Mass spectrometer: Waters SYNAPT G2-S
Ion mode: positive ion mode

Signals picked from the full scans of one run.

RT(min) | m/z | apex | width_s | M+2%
17.54 | 760.570 | 7.6e2 | 44 | -
17.54 | 459.478 | 6.8e2 | 37 | -
17.54 | 325.210 | 6.5e2 | 57 | -
17.54 | 248.058 | 6.3e2 | 66 | -
17.54 | 173.079 | 6.3e2 | 99 | -
17.54 | 810.758 | 6.1e2 | 32 | -
17.54 | 151.124 | 5.3e2 | 17 | -
17.54 | 388.254 | 5.1e2 | 89 | -
17.54 | 194.118 | 4.9e2 | 57 | -
17.54 | 441.320 | 4.6e2 | 119 | -
17.60 | 178.123 | 1.0e3 | 54 | -
17.60 | 282.206 | 7.5e2 | 140 | -
17.60 | 323.193 | 7.0e2 | 57 | -
17.60 | 834.742 | 6.2e2 | 41 | -
17.60 | 101.060 | 5.6e2 | 131 | -
17.60 | 780.243 | 4.8e2 | 66 | -
17.60 | 253.193 | 4.3e2 | 37 | -
17.60 | 427.387 | 4.2e2 | 29 | -
17.68 | 693.176 | 9.8e2 | 270 | -
17.68 | 224.128 | 9.3e2 | 220 | -
17.68 | 817.670 | 6.1e2 | 37 | -
17.68 | 418.035 | 5.4e2 | 45 | -
17.68 | 816.639 | 4.3e2 | 24 | -
17.68 | 402.356 | 4.0e2 | 114 | -
17.68 | 628.498 | 3.3e2 | 37 | -
17.74 | 294.206 | 1.0e3 | 282 | -
17.74 | 556.436 | 9.5e2 | 62 | -
17.74 | 838.772 | 9.4e2 | 143 | -
17.74 | 224.060 | 9.4e2 | 138 | -
17.74 | 600.467 | 8.1e2 | 152 | -
17.74 | 477.300 | 7.1e2 | 73 | -
17.74 | 780.699 | 5.7e2 | 42 | -
17.74 | 783.723 | 5.6e2 | 64 | -
17.74 | 795.711 | 5.5e2 | 42 | -
17.74 | 797.731 | 5.4e2 | 29 | -
17.74 | 279.206 | 4.9e2 | 57 | -
17.74 | 436.356 | 4.4e2 | 66 | -
17.80 | 764.221 | 1.2e3 | 20 | -
17.80 | 162.092 | 6.9e2 | 62 | -
17.80 | 551.498 | 6.6e2 | 41 | -
17.80 | 292.191 | 6.4e2 | 172 | -
17.80 | 319.283 | 4.3e2 | 107 | -
17.80 | 250.192 | 3.8e2 | 32 | -
17.80 | 445.117 | 3.6e2 | 52 | -
17.88 | 822.754 | 1.4e3 | 54 | -
17.88 | 206.118 | 1.3e3 | 204 | -
17.88 | 239.149 | 1.0e3 | 245 | -
17.88 | 343.295 | 8.7e2 | 156 | -
17.88 | 476.306 | 7.1e2 | 175 | -
17.88 | 788.616 | 6.6e2 | 25 | -
17.88 | 829.666 | 6.5e2 | 33 | -
17.88 | 149.045 | 5.9e2 | 293 | -
17.88 | 521.136 | 5.7e2 | 86 | -
17.88 | 584.472 | 5.5e2 | 118 | -
17.88 | 540.158 | 4.7e2 | 217 | -
17.88 | 759.576 | 4.6e2 | 24 | -
17.94 | 251.046 | 1.1e3 | 187 | -
17.94 | 577.124 | 8.3e2 | 172 | -
17.94 | 322.212 | 8.3e2 | 168 | -
17.94 | 810.735 | 7.9e2 | 49 | -
17.94 | 838.754 | 6.8e2 | 32 | -
17.94 | 376.356 | 6.3e2 | 74 | -
17.94 | 372.100 | 5.2e2 | 119 | -
17.94 | 167.119 | 5.1e2 | 32 | -
17.94 | 459.277 | 4.9e2 | 86 | -
17.94 | 252.207 | 4.6e2 | 22 | -
17.94 | 184.170 | 4.4e2 | 66 | -
17.94 | 347.178 | 4.0e2 | 29 | -
18.02 | 125.108 | 1.1e3 | 277 | -
18.02 | 199.181 | 1.1e3 | 126 | -
18.02 | 286.310 | 7.9e2 | 103 | -
18.02 | 328.211 | 6.7e2 | 41 | -
18.02 | 277.191 | 6.0e2 | 99 | -
18.02 | 355.220 | 5.9e2 | 49 | -
18.02 | 241.235 | 5.5e2 | 111 | -
18.02 | 236.200 | 5.1e2 | 151 | -
18.02 | 526.431 | 5.0e2 | 57 | -
18.08 | 380.294 | 9.0e2 | 152 | -
18.08 | 711.205 | 6.8e2 | 139 | -
18.08 | 296.294 | 6.6e2 | 126 | -
18.08 | 227.200 | 5.3e2 | 140 | -
18.08 | 815.642 | 5.2e2 | 57 | -
18.08 | 496.418 | 4.5e2 | 20 | -
18.08 | 264.196 | 4.0e2 | 25 | -
18.16 | 432.278 | 8.0e2 | 205 | -
18.16 | 309.188 | 7.7e2 | 118 | -
18.16 | 786.603 | 7.7e2 | 77 | -
18.16 | 644.491 | 6.3e2 | 195 | -
18.16 | 728.221 | 6.2e2 | 29 | -
18.16 | 305.185 | 6.0e2 | 77 | -
18.16 | 259.283 | 5.8e2 | 66 | -
18.16 | 833.698 | 5.1e2 | 61 | -
18.16 | 807.722 | 4.9e2 | 98 | -
18.16 | 318.279 | 3.9e2 | 44 | -
18.16 | 740.458 | 3.6e2 | 29 | -
18.16 | 198.186 | 3.6e2 | 33 | -
18.22 | 210.185 | 1.5e3 | 204 | -
18.22 | 323.196 | 1.0e3 | 187 | -
18.22 | 399.246 | 9.0e2 | 37 | -
18.22 | 208.033 | 6.3e2 | 54 | -
18.22 | 557.443 | 5.0e2 | 41 | -
18.22 | 752.667 | 4.5e2 | 49 | -
18.22 | 147.065 | 4.5e2 | 37 | -
18.22 | 836.775 | 3.8e2 | 36 | -
18.27 | 556.441 | 8.4e2 | 204 | -
18.27 | 388.394 | 8.4e2 | 110 | -
18.27 | 234.185 | 8.0e2 | 273 | -
18.27 | 849.774 | 7.1e2 | 79 | -
18.27 | 297.023 | 5.7e2 | 45 | -
18.27 | 792.702 | 5.6e2 | 155 | -
18.27 | 758.563 | 4.8e2 | 37 | -
18.27 | 828.259 | 4.7e2 | 44 | -
18.36 | 211.181 | 7.7e2 | 89 | -
18.36 | 231.251 | 7.7e2 | 151 | -
18.36 | 797.737 | 6.6e2 | 98 | -
18.36 | 431.081 | 5.5e2 | 57 | -
18.36 | 262.180 | 5.5e2 | 200 | -
18.36 | 210.991 | 5.1e2 | 110 | -
18.36 | 315.178 | 4.7e2 | 66 | -
18.36 | 351.098 | 4.6e2 | 109 | -
18.36 | 634.450 | 4.4e2 | 74 | -
18.36 | 308.233 | 4.3e2 | 45 | -
18.36 | 805.243 | 4.0e2 | 25 | -
18.36 | 832.683 | 3.4e2 | 37 | -
18.36 | 401.982 | 3.3e2 | 33 | -
18.36 | 274.169 | 3.2e2 | 29 | -
18.36 | 824.714 | 3.1e2 | 42 | -
18.41 | 149.060 | 1.1e3 | 209 | -
18.41 | 499.151 | 8.1e2 | 118 | -
18.41 | 652.406 | 5.8e2 | 70 | -
18.41 | 311.204 | 5.7e2 | 45 | -
18.41 | 502.372 | 5.4e2 | 45 | -
18.41 | 325.211 | 5.1e2 | 57 | -
18.41 | 119.087 | 3.3e2 | 29 | -
18.49 | 177.112 | 1.2e3 | 252 | -
18.49 | 551.501 | 8.1e2 | 74 | -
18.49 | 286.309 | 7.8e2 | 25 | -
18.49 | 816.645 | 7.3e2 | 37 | -
18.49 | 792.666 | 5.8e2 | 94 | -
18.49 | 193.170 | 5.5e2 | 82 | -
18.49 | 198.991 | 5.4e2 | 326 | -
18.49 | 546.397 | 4.8e2 | 94 | -
18.49 | 289.140 | 4.5e2 | 33 | -
18.49 | 839.787 | 4.0e2 | 22 | -
18.55 | 152.107 | 1.0e3 | 126 | -
18.55 | 184.181 | 7.1e2 | 82 | -
18.55 | 193.145 | 7.0e2 | 171 | -
18.55 | 220.170 | 6.6e2 | 130 | -
18.55 | 831.681 | 6.0e2 | 44 | -
18.55 | 391.341 | 5.3e2 | 94 | -
18.55 | 373.062 | 5.1e2 | 61 | -
18.55 | 224.176 | 4.7e2 | 29 | -
18.55 | 210.173 | 4.3e2 | 32 | -
18.55 | 209.028 | 3.4e2 | 44 | -
18.63 | 327.077 | 1.4e3 | 229 | -
18.63 | 285.334 | 1.4e3 | 237 | -
18.63 | 182.190 | 1.3e3 | 205 | -
18.63 | 242.284 | 1.1e3 | 281 | -
18.63 | 167.155 | 9.3e2 | 193 | -
18.63 | 151.097 | 7.9e2 | 266 | -
18.63 | 821.735 | 6.8e2 | 151 | -
18.63 | 388.252 | 6.2e2 | 111 | -
18.63 | 836.749 | 5.3e2 | 64 | -
18.63 | 803.647 | 5.3e2 | 33 | -
18.63 | 222.084 | 5.1e2 | 69 | -
18.63 | 109.102 | 4.4e2 | 57 | -
18.63 | 644.456 | 3.9e2 | 24 | -
18.63 | 117.091 | 3.6e2 | 29 | -
18.69 | 362.369 | 8.5e2 | 212 | -
18.69 | 848.768 | 8.3e2 | 65 | -
18.69 | 328.211 | 6.6e2 | 106 | -
18.69 | 838.763 | 6.0e2 | 94 | -
18.69 | 665.454 | 5.5e2 | 32 | -
18.69 | 358.045 | 4.9e2 | 49 | -
18.69 | 153.103 | 4.7e2 | 44 | -
18.69 | 570.457 | 4.3e2 | 74 | -
18.69 | 521.134 | 3.7e2 | 42 | -
18.69 | 191.001 | 3.4e2 | 49 | -
18.69 | 137.108 | 3.3e2 | 65 | -
18.75 | 834.746 | 8.2e2 | 134 | -
18.75 | 750.512 | 6.6e2 | 29 | -
18.75 | 355.217 | 4.9e2 | 49 | -
18.75 | 423.239 | 4.5e2 | 57 | -
18.75 | 194.118 | 4.3e2 | 54 | -
18.75 | 578.125 | 3.9e2 | 33 | -
18.83 | 723.510 | 9.8e2 | 74 | -
18.83 | 690.199 | 8.0e2 | 86 | -
18.83 | 823.742 | 7.5e2 | 25 | -
18.83 | 374.341 | 6.3e2 | 106 | -
18.83 | 413.265 | 5.8e2 | 148 | -
18.83 | 371.325 | 5.1e2 | 25 | -
18.83 | 628.490 | 5.0e2 | 49 | -
18.83 | 427.389 | 4.5e2 | 77 | -
18.83 | 833.727 | 4.3e2 | 29 | -
18.89 | 292.189 | 5.7e2 | 44 | -
18.89 | 265.020 | 5.2e2 | 42 | -
18.89 | 688.519 | 5.1e2 | 91 | -
18.89 | 277.190 | 4.9e2 | 32 | -
18.89 | 577.367 | 4.6e2 | 37 | -
18.89 | 307.197 | 4.4e2 | 37 | -
